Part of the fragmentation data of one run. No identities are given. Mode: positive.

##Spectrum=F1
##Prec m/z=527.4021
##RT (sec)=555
M/Z Relative
521.366 100
521.867 64
518.888 58
177.113 54
395.224 45
133.086 45
519.388 37
232.127 31
525.288 29
527.400 26
//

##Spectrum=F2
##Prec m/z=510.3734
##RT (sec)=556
M/Z Relative
499.353 100
177.112 86
133.085 42
507.865 40
499.853 29
421.236 26
373.710 25
178.112 25
500.350 24
221.140 22
//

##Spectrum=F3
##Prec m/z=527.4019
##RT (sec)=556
M/Z Relative
521.365 100
133.084 89
518.887 64
521.866 51
177.112 50
525.286 36
395.224 35
232.127 32
333.187 26
519.385 25
//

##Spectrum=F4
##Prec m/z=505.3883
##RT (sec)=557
M/Z Relative
499.354 100
133.085 92
499.854 73
177.111 66
373.214 60
496.875 44
362.223 33
497.375 32
481.261 32
210.116 28
//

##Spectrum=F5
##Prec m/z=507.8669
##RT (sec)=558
M/Z Relative
499.352 100
507.865 82
373.213 79
133.086 53
177.110 47
499.856 45
210.114 34
496.877 31
166.090 22
188.103 20
//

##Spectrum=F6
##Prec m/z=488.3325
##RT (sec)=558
M/Z Relative
488.332 100
481.258 26
477.340 22
133.086 15
437.234 13
177.111 13
221.138 13
276.153 13
351.200 12
478.339 11
//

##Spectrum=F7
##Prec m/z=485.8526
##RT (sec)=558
M/Z Relative
177.111 100
477.340 86
133.085 66
481.260 63
351.198 47
477.846 45
485.853 35
437.236 31
482.263 31
166.091 29
//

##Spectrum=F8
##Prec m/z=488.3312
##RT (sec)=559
M/Z Relative
488.331 100
477.335 30
351.199 24
481.261 20
351.694 15
477.844 14
232.128 14
485.852 13
177.112 13
144.077 9
//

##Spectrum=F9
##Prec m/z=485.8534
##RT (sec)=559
M/Z Relative
351.199 100
133.085 82
477.343 74
177.110 71
481.262 68
477.840 62
210.112 42
232.129 41
485.850 36
254.142 35
//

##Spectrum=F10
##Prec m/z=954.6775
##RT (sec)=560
M/Z Relative
954.677 100
950.720 9
949.726 5
951.726 4
133.085 4
97.103 2
951.646 2
568.839 2
952.734 2
177.110 1
//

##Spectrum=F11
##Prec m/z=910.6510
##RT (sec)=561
M/Z Relative
910.650 100
906.702 7
907.699 4
177.109 2
905.700 2
908.697 2
477.319 1
133.084 1
889.684 1
355.218 1
//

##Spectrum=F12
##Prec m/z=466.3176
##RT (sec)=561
M/Z Relative
466.318 100
133.087 16
437.228 13
283.174 11
329.683 10
329.199 10
221.139 8
377.214 8
456.345 7
232.126 6
//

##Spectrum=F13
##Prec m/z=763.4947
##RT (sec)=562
M/Z Relative
763.494 100
495.292 28
509.271 14
496.298 9
291.195 9
311.260 7
243.075 7
303.070 5
312.258 5
562.453 5
//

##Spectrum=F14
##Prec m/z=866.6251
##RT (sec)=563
M/Z Relative
866.626 100
862.671 7
863.674 6
861.672 4
477.316 3
478.334 2
864.668 2
//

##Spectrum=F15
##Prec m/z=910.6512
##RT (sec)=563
M/Z Relative
910.649 100
906.696 9
237.217 8
229.050 6
477.322 5
//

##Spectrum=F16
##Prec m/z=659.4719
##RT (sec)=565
M/Z Relative
659.468 100
149.130 7
251.151 7
602.467 7
601.458 6
657.372 6
656.498 5
//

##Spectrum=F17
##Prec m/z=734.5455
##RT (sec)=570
M/Z Relative
734.544 100
730.593 5
731.588 3
413.258 2
731.489 1
243.108 1
732.495 1
732.554 1
731.536 1
//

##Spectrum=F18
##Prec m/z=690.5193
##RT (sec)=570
M/Z Relative
690.519 100
687.570 2
161.099 2
687.042 1
656.039 1
//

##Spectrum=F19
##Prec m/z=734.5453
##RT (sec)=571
M/Z Relative
734.545 100
175.132 14
686.979 10
453.164 9
498.369 7
731.595 7
731.438 7
//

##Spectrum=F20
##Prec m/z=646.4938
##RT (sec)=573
M/Z Relative
646.493 100
643.544 3
644.481 2
//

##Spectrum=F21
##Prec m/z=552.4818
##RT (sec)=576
M/Z Relative
535.457 100
552.484 50
536.456 35
283.176 30
177.110 13
385.363 9
537.462 9
284.175 9
341.337 9
133.084 7
//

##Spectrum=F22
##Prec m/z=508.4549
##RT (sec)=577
M/Z Relative
491.429 100
492.433 46
239.146 24
177.111 13
341.344 12
508.461 10
133.083 10
240.152 5
125.130 5
211.042 5
//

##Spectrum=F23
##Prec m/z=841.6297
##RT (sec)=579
M/Z Relative
413.265 100
414.268 23
189.013 10
431.279 10
718.869 9
149.025 8
413.206 8
295.125 7
414.225 7
115.072 7
//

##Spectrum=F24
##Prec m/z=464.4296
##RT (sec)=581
M/Z Relative
447.402 100
448.407 30
177.113 17
195.121 14
139.075 8
196.121 8
151.095 5
449.413 5
253.297 4
133.085 3
//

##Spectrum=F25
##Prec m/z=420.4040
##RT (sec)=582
M/Z Relative
403.377 100
151.096 96
404.377 25
133.087 14
183.209 9
341.343 7
403.102 6
153.097 6
405.375 5
151.128 5
//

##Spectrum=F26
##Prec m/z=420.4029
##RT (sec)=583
M/Z Relative
403.377 100
151.095 69
404.381 19
133.086 13
152.100 10
243.217 7
403.315 5
//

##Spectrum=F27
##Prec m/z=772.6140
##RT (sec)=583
M/Z Relative
381.332 100
382.334 22
413.268 15
772.610 15
414.269 6
133.085 4
260.241 4
125.130 4
509.388 4
149.035 4
//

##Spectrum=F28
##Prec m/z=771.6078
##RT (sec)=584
M/Z Relative
381.332 100
382.334 30
413.262 17
414.267 10
383.338 5
301.136 3
333.193 3
383.411 3
313.271 2
160.077 2
//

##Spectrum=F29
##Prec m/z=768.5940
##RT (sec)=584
M/Z Relative
381.331 100
382.336 21
413.264 16
189.015 7
597.497 6
359.349 5
149.021 5
493.140 4
764.639 4
107.068 4
//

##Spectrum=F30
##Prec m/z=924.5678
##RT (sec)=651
M/Z Relative
537.226 100
613.241 43
645.266 43
922.010 40
924.573 34
614.242 31
538.227 30
646.267 21
581.218 16
582.223 14
//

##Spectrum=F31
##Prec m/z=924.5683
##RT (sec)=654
M/Z Relative
537.223 100
645.266 51
538.228 40
924.560 38
613.242 35
539.229 24
922.015 23
646.266 16
614.241 12
923.016 12
//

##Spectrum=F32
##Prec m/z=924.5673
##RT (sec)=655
M/Z Relative
537.224 100
645.266 60
613.243 44
538.230 41
924.574 39
922.008 27
646.270 26
614.247 26
539.226 12
581.212 8
//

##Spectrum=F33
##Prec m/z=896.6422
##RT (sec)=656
M/Z Relative
591.258 100
623.281 51
869.556 20
563.259 15
175.135 13
531.233 10
622.275 10
203.127 10
559.227 9
204.134 6
//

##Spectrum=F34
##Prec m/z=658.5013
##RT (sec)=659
M/Z Relative
225.075 100
658.500 85
207.064 33
546.378 31
179.072 29
547.376 14
468.339 14
656.536 13
189.054 13
489.320 12
//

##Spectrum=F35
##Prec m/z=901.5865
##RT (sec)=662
M/Z Relative
591.261 100
901.588 72
563.267 59
623.287 50
592.263 38
531.240 35
559.234 29
564.268 24
532.245 20
560.237 17
//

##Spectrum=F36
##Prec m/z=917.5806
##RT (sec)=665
M/Z Relative
917.578 100
579.261 53
607.249 42
565.243 41
639.288 38
580.263 33
566.248 27
553.267 23
552.276 22
751.533 22
//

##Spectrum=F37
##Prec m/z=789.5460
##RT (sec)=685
M/Z Relative
789.551 100
279.085 30
207.103 21
235.097 16
297.093 16
233.075 14
678.428 13
786.586 13
729.526 13
787.592 13
//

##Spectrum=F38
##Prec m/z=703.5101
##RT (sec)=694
M/Z Relative
703.509 100
591.385 28
479.261 13
592.385 9
701.498 6
327.144 6
480.261 6
644.536 5
133.065 5
389.274 5
//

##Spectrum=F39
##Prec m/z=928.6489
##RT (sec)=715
M/Z Relative
565.244 100
593.277 93
653.299 84
607.254 70
503.244 47
594.282 37
566.286 36
521.252 31
799.555 26
654.299 24
//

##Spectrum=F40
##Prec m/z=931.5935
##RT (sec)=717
M/Z Relative
931.594 100
593.276 70
565.242 66
653.296 46
607.255 29
566.251 28
503.242 26
594.278 24
608.258 20
521.253 16
//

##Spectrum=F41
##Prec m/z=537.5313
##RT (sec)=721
M/Z Relative
282.275 100
537.532 30
281.295 26
283.280 25
299.303 16
310.315 8
300.307 7
168.099 7
254.244 6
284.284 5
//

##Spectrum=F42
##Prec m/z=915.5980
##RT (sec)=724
M/Z Relative
591.258 100
915.598 65
551.262 38
592.260 37
531.239 30
559.232 27
577.280 26
637.299 25
552.266 21
532.238 17
//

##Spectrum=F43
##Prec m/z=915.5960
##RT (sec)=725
M/Z Relative
591.258 100
915.596 65
577.277 45
592.259 40
551.263 38
559.232 28
531.237 26
552.269 23
637.301 23
532.238 17
//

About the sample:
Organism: Alcyonacea (coral)
MS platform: maXis 4G
Preparation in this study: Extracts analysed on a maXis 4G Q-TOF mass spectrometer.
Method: maXis 4G, LC-MS/MS
Material: coral extract
Title: SIO coral
Tags: coral
Repository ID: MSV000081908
